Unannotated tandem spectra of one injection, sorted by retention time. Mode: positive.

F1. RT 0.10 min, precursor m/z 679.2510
367.138/20
366.140/197
365.136/999
339.111/23
338.107/99
337.104/504

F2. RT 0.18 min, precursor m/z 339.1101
339.111/32
337.105/999
163.076/153
105.034/206

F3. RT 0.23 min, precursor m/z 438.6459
305.072/136
263.062/433
245.050/383
204.087/223
203.040/136
187.046/140
168.066/236
161.030/162
138.055/999
126.055/151

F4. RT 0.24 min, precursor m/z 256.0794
203.040/260
197.029/282
195.113/999
187.045/294
185.029/575
173.030/365
161.030/651
145.035/314
143.019/404
119.020/554

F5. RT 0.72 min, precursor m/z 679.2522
367.141/28
366.140/189
365.137/999
338.108/112
337.105/428

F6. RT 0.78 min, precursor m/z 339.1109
337.106/999
261.124/82
194.080/68
163.075/234
154.072/55
136.078/78
105.034/313

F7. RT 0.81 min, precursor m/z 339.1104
339.109/51
337.105/999
273.156/49
216.031/82
194.081/82
163.075/147
149.010/54
136.076/105
105.034/347
98.060/49

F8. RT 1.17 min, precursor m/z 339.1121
339.115/70
337.104/999
337.057/42
199.065/43
195.112/107
194.121/43
163.075/124
149.011/62
131.002/56
105.034/320

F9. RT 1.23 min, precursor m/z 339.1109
337.106/999
230.084/54
195.114/79
182.060/61
180.080/45
163.075/180
156.082/117
149.059/54
149.010/76
105.035/203

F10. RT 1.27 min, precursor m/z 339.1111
337.108/999
230.083/94
195.112/66
188.070/55
184.076/61
167.020/57
163.075/167
156.082/58
149.011/59
105.034/280

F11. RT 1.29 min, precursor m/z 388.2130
373.197/83
355.187/353
307.165/432
248.152/126
231.143/79
230.139/999
229.155/93
212.128/118
164.107/86
116.071/116

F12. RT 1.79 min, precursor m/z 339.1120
337.106/999
215.022/40
180.078/42
163.077/199
149.012/70
105.032/199

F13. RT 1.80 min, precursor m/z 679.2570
366.143/248
365.137/999
338.110/93
337.106/533
337.042/20

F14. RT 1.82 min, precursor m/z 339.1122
339.111/42
337.106/999
163.077/144
149.012/41
131.001/39
105.035/302

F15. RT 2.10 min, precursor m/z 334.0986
151.067/21
150.064/125
149.060/999
106.039/33
105.034/268

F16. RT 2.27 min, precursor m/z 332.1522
150.064/108
149.061/999
106.037/27
105.035/254

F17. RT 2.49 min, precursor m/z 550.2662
550.267/154
435.204/138
417.191/179
407.208/120
338.110/376
337.109/999
322.118/391
304.105/280
235.084/401
233.079/153

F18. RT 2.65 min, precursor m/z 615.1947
339.116/21
338.111/201
337.108/999
302.081/22
301.076/132

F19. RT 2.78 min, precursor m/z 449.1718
230.103/163
229.099/999
188.073/118
185.080/121
184.077/774
183.093/209
159.093/46
156.082/72
146.061/53
130.066/190

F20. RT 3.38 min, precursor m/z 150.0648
121.029/39
106.040/74
105.037/999
95.051/440
77.041/264

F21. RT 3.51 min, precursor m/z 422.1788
301.158/231
217.088/176
205.088/226
190.064/101
181.107/104
180.104/999
173.061/282
167.072/125
145.066/114
122.062/129

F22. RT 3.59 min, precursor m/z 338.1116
338.111/999
245.082/121
165.076/245
164.073/396
133.030/148

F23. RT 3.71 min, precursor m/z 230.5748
216.029/81
215.025/962
197.014/676
179.004/395
163.030/84
160.992/141
149.061/441
106.038/108
105.035/999
95.051/130

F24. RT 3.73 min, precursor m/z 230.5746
215.025/910
197.015/596
179.004/378
163.030/82
160.993/148
149.061/422
106.039/95
105.035/999
95.050/119
77.040/80

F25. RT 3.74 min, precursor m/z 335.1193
285.068/476
267.058/310
230.073/999
215.025/617
207.056/150
197.014/367
179.004/239
163.030/204
149.061/297
105.035/875

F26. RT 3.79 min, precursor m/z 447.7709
425.226/309
277.101/335
251.080/297
240.111/264
233.076/407
199.088/583
177.112/409
149.062/283
133.088/907
89.061/999

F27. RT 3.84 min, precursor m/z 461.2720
344.177/151
279.095/93
251.163/139
233.077/107
221.140/97
177.116/301
150.058/101
144.077/114
133.087/999
89.062/720

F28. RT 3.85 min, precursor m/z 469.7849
467.248/241
345.178/791
344.176/999
285.161/248
229.159/314
229.099/297
215.085/387
170.062/276
133.087/749
89.061/577

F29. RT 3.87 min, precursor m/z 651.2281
339.113/37
338.112/258
337.109/999
335.187/27
335.065/45
334.072/64
333.067/114
311.088/42

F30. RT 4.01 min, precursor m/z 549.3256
365.139/40
339.119/37
338.112/249
337.108/999
233.082/143
177.114/109
144.078/67
133.088/203
102.069/38
89.061/152

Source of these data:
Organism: Homo sapiens
Mass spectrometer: maXis
Preparation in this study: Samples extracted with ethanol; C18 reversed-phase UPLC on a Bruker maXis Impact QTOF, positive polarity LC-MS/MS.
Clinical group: healthy late preterm infant
Method: C18 RP-UPLC maXis Impact positive mode
Material: feces
Repository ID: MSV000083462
